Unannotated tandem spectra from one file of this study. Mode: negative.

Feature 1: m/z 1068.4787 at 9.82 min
872.5244,98
752.5674,73
340.7965,19
333.2794,100
305.2495,24
234.2335,21
216.9291,80
198.9182,26
126.1472,17
96.9697,73

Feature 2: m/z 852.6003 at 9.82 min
754.5688,15
335.2877,10
334.2836,20
333.2803,15
306.2515,7
96.9697,100
78.9588,30

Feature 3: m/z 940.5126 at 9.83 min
744.5548,59
744.4321,7
541.7365,5
429.8493,6
283.2646,32
281.2488,100
234.0847,5
176.9372,4
156.1956,5
96.9695,9
68.9302,4

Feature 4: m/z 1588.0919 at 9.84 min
798.1110,6
744.5563,91
283.2645,39
281.2491,100
167.9108,4

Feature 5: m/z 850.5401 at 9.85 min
752.5629,30
436.2837,10
333.2804,100
305.2489,18

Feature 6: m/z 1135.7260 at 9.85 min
1135.7314,46
1062.3014,5
938.5206,5
671.4648,15
643.4344,7
526.5685,4
435.2535,15
417.2428,4
407.2227,25
389.2140,7
381.2055,6
281.2497,32
279.2344,5
253.2175,58
227.2027,5
152.9960,100
78.9587,25

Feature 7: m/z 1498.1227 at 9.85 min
752.5631,52
744.5548,44
645.0155,9
538.5522,9
373.4534,10
333.2809,89
305.2501,10
283.2651,16
281.2494,100
191.1088,8
125.8356,9

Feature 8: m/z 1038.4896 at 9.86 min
744.5618,92
286.3484,13
283.2645,29
281.2486,100
194.9467,58
176.9369,24
168.0877,13
96.9696,65
78.9588,13

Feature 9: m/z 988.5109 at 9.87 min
890.5345,15
770.5734,56
542.1198,7
481.7238,7
473.5533,6
344.8375,7
309.2808,49
281.2487,100
198.0491,6
96.9695,15
78.9586,12

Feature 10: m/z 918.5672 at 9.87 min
820.5871,47
531.5439,10
396.7857,9
350.6715,10
348.3278,10
337.3111,64
303.2331,100
252.8825,9
248.2178,8
152.1251,8
96.9693,11
86.9870,8
68.0437,7

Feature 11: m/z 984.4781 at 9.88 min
744.5571,46
642.7108,12
434.1644,11
283.2646,49
281.2480,100
199.2569,9
198.9189,14
184.1450,9
131.0102,10
96.9697,15
85.0067,8

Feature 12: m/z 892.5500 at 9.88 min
794.5737,44
733.8914,8
644.4438,9
623.5034,8
562.2490,7
504.8138,8
321.3881,7
311.2941,52
303.2335,100
215.2531,7
178.2286,7
118.0427,6
96.9696,50
78.9587,11
73.0557,6

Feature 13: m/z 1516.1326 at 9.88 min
928.8530,15
744.5520,13
281.2502,100
216.0116,12
210.0104,12
148.8987,11
136.7803,11
124.2659,12
118.3596,13
105.5605,11

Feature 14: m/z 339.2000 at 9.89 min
339.2001,100
228.2340,2
83.9228,2
68.9827,2
57.0081,2

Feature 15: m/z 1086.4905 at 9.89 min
890.5312,47
770.5790,15
716.7317,10
646.6602,9
464.6944,9
309.2794,11
281.2491,54
216.9279,33
198.9183,10
155.8975,10
127.1615,8
119.8583,8
96.9697,100
96.1277,9
93.0843,8
89.0196,8
79.9320,7
78.9587,30

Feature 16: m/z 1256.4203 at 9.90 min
864.5158,45
745.3098,28
675.1212,26
336.3157,30
314.9051,40
281.2476,31
252.7233,25
216.9286,100
198.9192,29
124.1159,21
96.9696,42
93.9931,19

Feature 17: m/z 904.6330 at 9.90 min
852.6295,7
792.3693,7
592.3893,7
542.9597,7
507.2683,6
505.2830,7
353.1120,7
330.0752,6
268.0340,6
205.7612,8
187.8116,5
107.0461,6
96.9696,100
96.9602,25
78.9588,37

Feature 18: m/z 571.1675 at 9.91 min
474.1907,8
473.1897,100

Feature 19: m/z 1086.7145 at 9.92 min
1015.1907,4
988.7396,4
890.5400,7
770.5715,13
281.2496,24
216.9285,17
198.9177,13
96.9696,100
78.9587,51

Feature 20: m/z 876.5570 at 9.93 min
816.6721,60
815.6720,24
778.5865,27
462.3001,15
333.2805,100
331.2637,8
168.0434,64
78.9587,35

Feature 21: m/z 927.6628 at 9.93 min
927.6616,6
815.6707,11
168.0435,7
96.9696,100
78.9588,26

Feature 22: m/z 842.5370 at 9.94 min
782.6076,5
755.5631,7
744.5580,26
480.3112,5
475.3198,9
339.3277,21
337.3119,6
305.2487,17
283.2644,32
281.2488,100
279.2327,8
152.9956,15
96.9697,6
78.9585,10

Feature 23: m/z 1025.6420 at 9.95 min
927.6621,13
815.6702,23
471.8669,5
165.0413,6
128.0988,6
108.8780,6
96.9696,100
78.9589,37

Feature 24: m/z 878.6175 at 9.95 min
818.6816,9
750.8129,7
96.9696,100
78.9587,32

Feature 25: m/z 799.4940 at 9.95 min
701.5139,22
689.3966,14
570.0015,15
433.7317,13
419.2558,26
283.2646,100
281.2485,29
153.9984,13
152.9961,57
145.1317,12
126.8328,13
96.9695,25
78.9588,18
64.9271,11

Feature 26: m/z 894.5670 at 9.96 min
796.5860,32
753.2613,4
365.3415,17
335.2961,35
307.2652,15
305.2480,7
281.2493,100
152.9957,7
96.9695,68
78.9587,22

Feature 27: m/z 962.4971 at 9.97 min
748.6694,12
744.5566,51
664.1959,12
542.0338,10
283.2643,13
281.2500,100
277.0047,10
216.9284,10
176.1961,9
143.1690,10
105.0154,9
96.9697,62
78.9584,15

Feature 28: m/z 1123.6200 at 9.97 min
1056.8052,22
927.6616,71
815.6675,32
508.0758,24
412.1472,22
299.0755,19
234.7946,19
96.9697,100
78.9589,28

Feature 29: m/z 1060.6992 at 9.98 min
744.5603,12
466.9080,11
385.3665,10
334.8308,10
281.2480,44
216.9283,39
152.8254,9
103.8634,10
102.8769,9
96.9697,100
78.9588,67

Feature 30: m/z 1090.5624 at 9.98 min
937.8806,9
894.6003,12
308.9250,8
216.9293,7
196.2530,7
194.9476,13
176.9360,15
96.9697,100
80.1081,7
78.9588,16

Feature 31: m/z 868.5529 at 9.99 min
781.5795,9
770.5734,47
480.3097,5
365.3423,7
339.3265,7
337.3116,12
309.2808,28
307.2646,100
283.2646,33
281.2487,67
253.2173,27
196.0387,6
152.9959,9
140.0117,5
96.9695,22
78.9588,13

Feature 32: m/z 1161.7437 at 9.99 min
1161.7465,41
901.2425,7
671.4662,9
669.4529,8
446.1149,6
435.2491,7
433.2347,8
415.2351,5
407.2188,11
281.2487,27
279.2325,30
276.2291,6
253.2175,31
197.1716,5
152.9958,100
87.8641,5

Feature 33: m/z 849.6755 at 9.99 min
789.6516,100
775.6551,11
582.8759,11
468.1546,11
340.0226,10
305.2480,44
177.2105,12
168.0436,73
148.9943,10
130.9165,10
96.9238,10
78.9586,46
73.0348,10

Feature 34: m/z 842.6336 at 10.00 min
782.6140,19
755.5665,16
744.5584,28
494.3646,8
475.3189,11
339.3268,33
311.2975,8
305.2489,84
283.2641,36
281.2491,100
279.2329,11
253.2175,12
152.9961,21
96.9695,9
78.9587,15

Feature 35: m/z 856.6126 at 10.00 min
769.5853,27
649.2800,18
522.3475,18
499.7417,17
487.3270,19
351.3264,100
348.3733,17
281.2485,26
247.1494,16
152.9960,92
96.9695,17
78.9588,29

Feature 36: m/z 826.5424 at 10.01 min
728.5551,28
646.6456,4
487.8106,5
464.3120,7
345.0681,4
281.2487,100
197.0067,4

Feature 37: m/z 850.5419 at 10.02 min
752.5632,21
464.3154,11
446.3037,4
305.2491,100

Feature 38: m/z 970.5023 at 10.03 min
872.5167,18
752.5602,40
464.3124,13
305.2491,100
216.9298,8
198.9182,10
96.9698,17
78.9588,10

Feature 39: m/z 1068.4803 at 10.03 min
872.5238,59
810.6731,5
752.5644,37
590.7180,5
557.5311,6
464.3102,6
344.9278,5
305.2491,100
275.3266,4
216.9284,44
198.9184,26
129.9853,5
96.9698,37
87.8615,4
78.9589,9

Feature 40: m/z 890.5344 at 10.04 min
834.0466,8
770.5777,29
738.0204,7
520.1238,8
307.2643,100
283.2636,33
193.8346,7

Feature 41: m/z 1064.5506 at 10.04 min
866.5095,10
770.5761,9
721.8148,9
517.5991,7
307.2653,10
194.9467,29
192.2141,7
176.9358,29
105.0178,7
96.9696,100
81.9126,7
78.9587,36

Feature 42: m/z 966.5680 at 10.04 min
750.6971,6
432.0109,6
307.2647,23
194.9464,13
176.9357,23
96.9696,100
87.8686,5
78.9587,32
70.0584,5

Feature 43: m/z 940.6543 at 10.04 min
96.9696,100
78.9588,33

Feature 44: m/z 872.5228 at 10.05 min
752.5634,25
464.3158,11
305.2491,100
281.2492,5
96.9698,9

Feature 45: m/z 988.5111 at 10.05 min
890.5322,32
841.8934,6
770.5782,45
480.3110,7
322.8365,6
307.2645,100
283.2653,33
262.8630,6
216.9274,8
198.9184,29
161.1068,6
96.9696,30
78.9587,7

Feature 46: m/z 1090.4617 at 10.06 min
1002.8744,7
974.4803,12
872.5207,9
839.0219,6
752.5644,44
464.3164,12
451.1440,6
318.8771,11
305.2485,100
300.8655,28
242.1545,6
216.9285,13
198.9186,12
96.9694,30
78.9587,28

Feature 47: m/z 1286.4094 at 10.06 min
992.4787,21
974.4784,43
872.5279,12
752.5675,52
540.5795,12
522.1423,11
336.8870,100
318.8768,64
305.2476,62
300.8660,34
264.7278,8
259.0711,9
216.9288,17
153.0117,8
142.1665,9
96.9698,15

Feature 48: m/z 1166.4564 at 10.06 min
913.7824,10
872.5235,94
836.0605,9
752.5667,37
314.9050,17
305.2485,71
275.2804,8
216.9285,100
198.9181,40
96.9696,18

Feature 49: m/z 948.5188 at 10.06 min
817.7618,6
752.5619,62
538.2074,7
531.6245,7
464.3148,22
305.2488,100
199.8374,6
158.9804,7
128.8707,6
127.0644,6
96.9696,10

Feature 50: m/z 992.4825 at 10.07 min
953.5389,9
912.8217,8
752.5603,30
464.3155,9
305.2487,100
238.0602,7
216.9288,8
101.8906,7
96.9696,31
78.9591,8

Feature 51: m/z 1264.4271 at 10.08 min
872.5217,69
822.1880,20
759.8761,18
752.5601,19
593.2195,15
455.1117,17
405.8462,18
305.2497,28
216.9286,100
198.9171,20
98.1090,16
96.9696,18

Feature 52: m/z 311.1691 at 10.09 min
311.1692,100
183.0127,3
91.3161,2
86.0604,1

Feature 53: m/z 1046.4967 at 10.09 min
967.5140,19
752.5697,99
461.4924,15
453.3583,18
305.2489,100
294.3453,15
216.2640,14
194.9463,28
155.8746,21
96.9697,19
86.9370,13

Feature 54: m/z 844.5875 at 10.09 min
168.0431,5
96.9696,100
78.9587,27

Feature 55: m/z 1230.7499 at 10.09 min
1230.7469,13
1074.9211,11
771.7119,10
312.8831,10
96.9697,100

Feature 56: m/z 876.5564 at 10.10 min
778.5797,38
456.7602,10
352.0860,11
336.2076,9
331.2631,64
305.2488,100
303.0785,10
209.0587,11
76.0828,8

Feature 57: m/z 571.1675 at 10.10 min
474.1929,4
473.1896,100

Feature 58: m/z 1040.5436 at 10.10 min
926.7792,8
906.0819,8
898.7221,7
844.5980,9
701.2587,8
580.2388,7
527.7433,6
194.9468,28
176.9364,35
96.9696,100
78.9587,44

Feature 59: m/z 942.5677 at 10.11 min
844.5843,5
582.1264,4
194.9467,7
176.9362,17
96.9697,100
78.9587,28

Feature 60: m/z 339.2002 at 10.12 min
339.2005,100
269.1821,3
244.2057,2
121.9564,2

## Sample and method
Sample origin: Homo sapiens
Acquired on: Thermo Q Exactive Orbitrap
Preparation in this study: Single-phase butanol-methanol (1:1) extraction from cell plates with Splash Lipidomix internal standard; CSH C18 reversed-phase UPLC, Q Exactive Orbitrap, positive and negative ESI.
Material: LNCaP AI cells
Strain: LNCaP AI
Method: negative polarity, reversed-phase C18
Extract: butanol-methanol (1:1)
This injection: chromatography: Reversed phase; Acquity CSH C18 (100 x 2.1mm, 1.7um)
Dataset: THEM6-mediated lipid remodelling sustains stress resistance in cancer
